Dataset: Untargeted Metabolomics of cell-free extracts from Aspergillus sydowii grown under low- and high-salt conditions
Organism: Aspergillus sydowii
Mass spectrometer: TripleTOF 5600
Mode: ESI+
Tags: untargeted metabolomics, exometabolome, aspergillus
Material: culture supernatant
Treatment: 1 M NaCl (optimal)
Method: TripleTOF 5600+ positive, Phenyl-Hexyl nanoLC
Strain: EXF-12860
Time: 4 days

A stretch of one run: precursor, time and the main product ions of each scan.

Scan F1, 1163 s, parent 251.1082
75.026; I=59 / 129.071; I=42 / 139.037; I=57 / 149.023; I=30 / 205.100; I=287 / 215.125; I=30 / 233.095; I=23 / 233.136; I=999 / 251.109; I=131

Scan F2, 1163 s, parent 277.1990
73.050; I=21 / 75.027; I=68 / 91.057; I=99 / 117.072; I=342 / 127.092; I=20 / 129.071; I=69 / 135.064; I=40 / 135.083; I=36 / 142.950; I=21 / 149.023; I=42 / 149.080; I=37 / 157.102; I=35 / 159.115; I=37 / 161.097; I=28 / 161.135; I=28 / 187.105; I=24 / 217.142; I=999 / 219.155; I=545 / 221.120; I=53 / 235.167; I=41 / 237.163; I=21 / 259.169; I=78 / 259.241; I=29 / 277.202; I=271

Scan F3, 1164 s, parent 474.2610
60.057; I=999 / 133.059; I=77 / 143.087; I=26 / 265.114; I=144 / 474.255; I=337

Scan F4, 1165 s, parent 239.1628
57.073; I=6 / 67.055; I=8 / 91.064; I=17 / 105.033; I=8 / 123.001; I=21 / 137.135; I=15 / 145.015; I=11 / 151.033; I=26 / 157.101; I=13 / 163.073; I=7 / 165.005; I=7 / 165.018; I=29 / 165.051; I=13 / 179.081; I=7 / 183.064; I=14 / 193.045; I=96 / 193.101; I=7 / 193.126; I=11 / 193.159; I=11 / 195.170; I=11 / 197.065; I=11 / 197.079; I=24 / 197.933; I=23 / 203.137; I=7 / 203.182; I=21 / 207.076; I=30 / 211.104; I=15 / 219.140; I=129 / 219.156; I=30 / 221.069; I=8 / 221.085; I=31 / 221.100; I=36 / 221.156; I=173 / 239.160; I=999

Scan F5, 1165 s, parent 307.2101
73.049; I=23 / 91.054; I=32 / 119.083; I=45 / 135.062; I=24 / 159.117; I=38 / 176.110; I=28 / 202.093; I=35 / 203.125; I=46 / 217.141; I=999 / 219.159; I=850 / 231.154; I=29 / 237.167; I=47 / 245.173; I=164 / 247.106; I=83 / 247.186; I=120 / 247.207; I=28 / 265.194; I=414 / 291.170; I=27 / 307.208; I=832

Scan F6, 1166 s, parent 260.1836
73.050; I=24 / 91.054; I=57 / 135.065; I=24 / 149.076; I=49 / 187.092; I=22 / 213.106; I=38 / 217.140; I=999 / 219.155; I=756 / 225.181; I=24 / 237.172; I=35

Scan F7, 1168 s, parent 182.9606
80.993; I=44 / 84.936; I=29 / 97.970; I=193 / 98.984; I=317 / 105.034; I=513 / 108.989; I=41 / 109.023; I=30 / 123.081; I=26 / 123.118; I=36 / 127.015; I=532 / 127.041; I=30 / 137.016; I=28 / 137.056; I=115 / 137.095; I=25 / 137.132; I=28 / 137.964; I=311 / 138.971; I=176 / 141.934; I=175 / 141.957; I=998 / 142.045; I=25 / 155.047; I=999 / 165.052; I=47 / 165.089; I=79 / 165.135; I=52 / 165.162; I=57 / 169.950; I=27 / 182.963; I=252

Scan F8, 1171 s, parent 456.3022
352.989; I=43 / 357.279; I=110 / 395.220; I=35 / 413.240; I=21 / 413.929; I=24 / 415.278; I=999 / 431.250; I=151

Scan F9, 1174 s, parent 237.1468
91.054; I=28 / 149.077; I=24 / 217.140; I=759 / 219.155; I=999 / 237.143; I=384

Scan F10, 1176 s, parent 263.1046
71.087; I=45 / 85.103; I=65 / 105.033; I=36 / 105.039; I=36 / 107.051; I=458 / 107.073; I=73 / 121.027; I=182 / 121.068; I=91 / 123.041; I=118 / 131.088; I=54 / 133.071; I=41 / 135.113; I=41 / 139.038; I=765 / 147.084; I=57 / 149.058; I=75 / 175.056; I=47 / 175.067; I=47 / 175.105; I=78 / 179.108; I=63 / 180.952; I=63 / 193.090; I=66 / 203.084; I=50 / 205.054; I=84 / 205.080; I=51 / 217.139; I=389 / 217.161; I=122 / 220.132; I=52 / 220.148; I=123 / 222.158; I=193 / 235.101; I=36 / 245.087; I=92 / 245.127; I=55 / 245.151; I=999 / 245.207; I=129 / 245.225; I=37 / 263.108; I=769

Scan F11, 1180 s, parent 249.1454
71.088; I=174 / 75.026; I=107 / 81.073; I=96 / 105.034; I=250 / 105.042; I=54 / 107.050; I=340 / 121.095; I=58 / 135.083; I=123 / 137.065; I=248 / 151.073; I=130 / 157.030; I=66 / 157.097; I=66 / 157.107; I=67 / 161.039; I=67 / 161.094; I=441 / 163.058; I=274 / 176.119; I=199 / 177.069; I=141 / 179.051; I=999 / 179.065; I=213 / 181.065; I=361 / 181.080; I=277 / 188.021; I=109 / 189.085; I=109 / 193.076; I=74 / 205.103; I=59 / 207.006; I=76 / 207.082; I=590 / 217.078; I=78 / 217.159; I=274 / 231.108; I=125 / 231.118; I=660 / 231.139; I=165 / 231.208; I=81

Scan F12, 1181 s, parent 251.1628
75.028; I=32 / 129.072; I=17 / 139.038; I=84 / 149.022; I=29 / 163.071; I=10 / 163.113; I=14 / 177.051; I=28 / 178.109; I=11 / 195.106; I=165 / 217.148; I=12 / 219.165; I=12 / 223.138; I=12 / 223.160; I=12 / 233.136; I=491 / 251.165; I=999

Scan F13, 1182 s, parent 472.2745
120.058; I=298 / 146.068; I=37 / 202.141; I=171 / 215.092; I=17 / 220.093; I=17 / 380.184; I=9 / 426.297; I=10 / 472.273; I=999

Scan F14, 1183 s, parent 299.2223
71.088; I=20 / 97.102; I=26 / 105.034; I=27 / 109.102; I=29 / 129.054; I=147 / 147.047; I=47 / 151.111; I=22 / 155.141; I=20 / 175.147; I=27 / 186.995; I=52 / 187.009; I=48 / 189.163; I=24 / 197.193; I=149 / 207.169; I=23 / 211.162; I=17 / 225.186; I=59 / 239.150; I=19 / 243.064; I=26 / 245.221; I=45 / 250.988; I=29 / 253.089; I=35 / 253.187; I=22 / 253.256; I=29 / 257.250; I=67 / 263.198; I=87 / 263.220; I=26 / 263.236; I=43 / 267.016; I=85 / 281.050; I=111 / 281.141; I=30 / 281.169; I=22 / 281.205; I=103 / 281.245; I=116 / 282.180; I=24 / 283.050; I=575 / 299.220; I=999

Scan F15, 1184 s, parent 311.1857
85.064; I=49 / 137.095; I=51 / 153.093; I=56 / 161.129; I=47 / 163.110; I=55 / 179.106; I=42 / 191.139; I=43 / 195.137; I=74 / 197.129; I=55 / 205.157; I=42 / 207.031; I=62 / 211.127; I=51 / 215.150; I=63 / 219.136; I=46 / 221.079; I=47 / 223.162; I=47 / 229.154; I=83 / 229.192; I=59 / 237.121; I=66 / 239.169; I=55 / 247.116; I=49 / 247.166; I=133 / 247.199; I=185 / 255.127; I=179 / 257.183; I=54 / 257.194; I=45 / 265.128; I=64 / 265.178; I=999 / 265.216; I=61 / 270.097; I=58 / 275.122; I=91 / 275.198; I=425 / 293.171; I=106 / 293.187; I=50 / 293.210; I=888 / 293.246; I=42

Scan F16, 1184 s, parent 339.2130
221.110; I=69 / 251.158; I=999 / 251.179; I=296 / 277.162; I=311 / 282.041; I=78 / 283.146; I=550

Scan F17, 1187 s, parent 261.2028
91.055; I=28 / 95.088; I=24 / 150.082; I=21 / 160.121; I=22 / 169.157; I=70 / 173.010; I=58 / 187.165; I=21 / 188.092; I=28 / 214.115; I=27 / 215.141; I=72 / 217.140; I=127 / 218.144; I=999 / 219.157; I=70 / 220.159; I=620 / 238.171; I=33 / 243.169; I=26 / 243.195; I=182

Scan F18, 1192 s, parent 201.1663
73.049; I=74 / 127.094; I=44 / 129.049; I=22 / 131.083; I=22 / 137.964; I=79 / 141.960; I=39 / 155.089; I=24 / 155.125; I=964 / 173.121; I=26 / 173.144; I=57 / 182.961; I=54 / 183.102; I=44 / 201.167; I=999

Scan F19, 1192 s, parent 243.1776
71.087; I=15 / 73.049; I=23 / 81.070; I=12 / 85.070; I=11 / 87.066; I=13 / 97.101; I=9 / 109.103; I=24 / 127.088; I=13 / 127.097; I=13 / 155.125; I=417 / 165.042; I=34 / 189.171; I=16 / 197.020; I=16 / 201.167; I=234 / 201.188; I=12 / 202.012; I=25 / 207.171; I=29 / 225.180; I=33 / 225.197; I=9 / 243.176; I=999

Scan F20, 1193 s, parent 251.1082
105.031; I=50 / 121.025; I=62 / 129.072; I=28 / 139.039; I=365 / 145.075; I=24 / 147.119; I=17 / 149.024; I=128 / 163.068; I=18 / 163.122; I=32 / 173.060; I=60 / 177.051; I=54 / 177.063; I=39 / 178.093; I=34 / 181.065; I=19 / 191.106; I=31 / 195.071; I=20 / 195.112; I=20 / 203.081; I=28 / 204.083; I=36 / 205.002; I=18 / 205.098; I=641 / 205.156; I=32 / 207.122; I=54 / 215.075; I=21 / 215.114; I=41 / 215.139; I=21 / 217.136; I=102 / 219.158; I=87 / 223.110; I=230 / 223.141; I=25 / 228.083; I=25 / 233.093; I=51 / 233.134; I=167 / 233.178; I=17 / 233.192; I=34 / 251.108; I=999

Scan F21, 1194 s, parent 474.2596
60.057; I=999 / 133.062; I=62 / 150.069; I=33

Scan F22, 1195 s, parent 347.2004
135.082; I=45 / 137.059; I=229 / 145.098; I=94 / 149.097; I=430 / 167.109; I=51 / 187.152; I=214 / 189.121; I=161 / 189.135; I=215 / 223.128; I=321 / 227.085; I=177 / 233.053; I=179 / 255.211; I=313 / 265.173; I=64 / 275.196; I=714 / 279.083; I=262 / 293.198; I=201 / 293.216; I=999 / 293.244; I=67 / 311.194; I=483 / 319.235; I=140 / 329.173; I=107 / 329.202; I=71

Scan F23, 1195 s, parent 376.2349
55.020; I=43 / 107.099; I=37 / 113.059; I=999 / 119.081; I=39 / 135.078; I=42 / 135.089; I=25 / 136.062; I=34 / 175.024; I=29 / 202.002; I=41 / 229.137; I=155 / 242.090; I=34 / 271.999; I=107 / 285.122; I=24 / 288.155; I=49 / 293.208; I=37 / 302.182; I=38 / 318.176; I=39 / 323.021; I=214 / 335.099; I=26 / 358.076; I=27 / 360.063; I=246

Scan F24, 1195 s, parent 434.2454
119.085; I=322 / 120.089; I=128 / 121.094; I=34 / 129.052; I=32 / 135.080; I=115 / 136.085; I=70 / 137.086; I=49 / 144.025; I=83 / 160.046; I=23 / 161.092; I=36 / 166.039; I=351 / 185.011; I=54 / 211.060; I=54 / 227.081; I=136 / 233.076; I=728 / 245.028; I=23 / 257.037; I=34 / 259.066; I=29 / 278.093; I=29 / 281.130; I=24 / 282.144; I=28 / 283.145; I=22 / 300.113; I=999 / 319.080; I=62 / 337.094; I=21 / 367.149; I=295 / 367.654; I=81 / 379.109; I=74 / 391.100; I=72 / 391.121; I=38 / 415.099; I=27 / 417.223; I=169 / 434.249; I=24

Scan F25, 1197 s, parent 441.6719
119.088; I=687 / 135.082; I=752 / 199.982; I=217 / 207.091; I=147 / 207.104; I=98 / 241.066; I=371 / 248.011; I=161 / 249.021; I=215 / 259.999; I=330 / 261.013; I=551 / 264.010; I=55 / 273.000; I=56 / 274.026; I=113 / 304.049; I=238 / 334.067; I=561 / 335.053; I=250 / 437.180; I=999 / 437.206; I=642

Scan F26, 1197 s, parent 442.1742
107.084; I=56 / 115.036; I=66 / 119.087; I=672 / 120.088; I=197 / 126.951; I=86 / 129.050; I=81 / 133.069; I=71 / 135.080; I=823 / 136.088; I=166 / 147.067; I=115 / 170.974; I=100 / 174.026; I=121 / 174.963; I=101 / 200.975; I=101 / 207.003; I=90 / 241.060; I=170 / 245.031; I=168 / 247.042; I=168 / 249.011; I=163 / 257.035; I=74 / 261.006; I=228 / 263.126; I=115 / 275.023; I=102 / 281.136; I=313 / 291.026; I=78 / 304.052; I=80 / 305.050; I=290 / 334.060; I=252 / 335.060; I=999 / 346.033; I=85 / 347.035; I=411 / 347.068; I=86 / 351.046; I=201 / 352.089; I=57 / 353.061; I=252 / 353.071; I=223

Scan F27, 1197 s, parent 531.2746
117.069; I=23 / 119.086; I=999 / 129.061; I=43 / 133.066; I=200 / 135.080; I=25 / 171.112; I=28 / 177.097; I=36 / 261.122; I=39 / 263.125; I=166 / 397.195; I=86 / 411.158; I=44 / 411.193; I=33 / 531.276; I=136

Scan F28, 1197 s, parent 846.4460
119.087; I=735 / 129.051; I=38 / 135.079; I=227 / 147.060; I=39 / 281.138; I=189 / 281.152; I=36 / 295.120; I=33 / 415.180; I=54 / 415.213; I=999

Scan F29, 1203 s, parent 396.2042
120.078; I=35 / 124.079; I=59 / 134.098; I=80 / 136.106; I=168 / 145.103; I=115 / 148.079; I=64 / 148.111; I=77 / 157.077; I=115 / 158.088; I=80 / 161.116; I=40 / 166.088; I=168 / 176.103; I=98 / 178.128; I=42 / 186.131; I=101 / 194.121; I=44 / 202.109; I=60 / 204.140; I=61 / 222.151; I=363 / 225.082; I=48 / 225.100; I=79 / 240.039; I=49 / 246.144; I=100 / 264.158; I=739 / 264.187; I=34 / 268.153; I=234 / 290.081; I=72 / 293.069; I=36 / 302.089; I=55 / 306.035; I=111 / 308.085; I=130 / 335.045; I=39 / 338.016; I=136 / 338.192; I=39 / 354.190; I=161 / 355.217; I=100 / 396.203; I=999

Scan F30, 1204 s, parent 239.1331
105.034; I=99 / 115.055; I=40 / 133.065; I=118 / 143.049; I=50 / 161.059; I=999 / 178.079; I=31 / 193.102; I=189 / 203.085; I=61 / 221.097; I=625
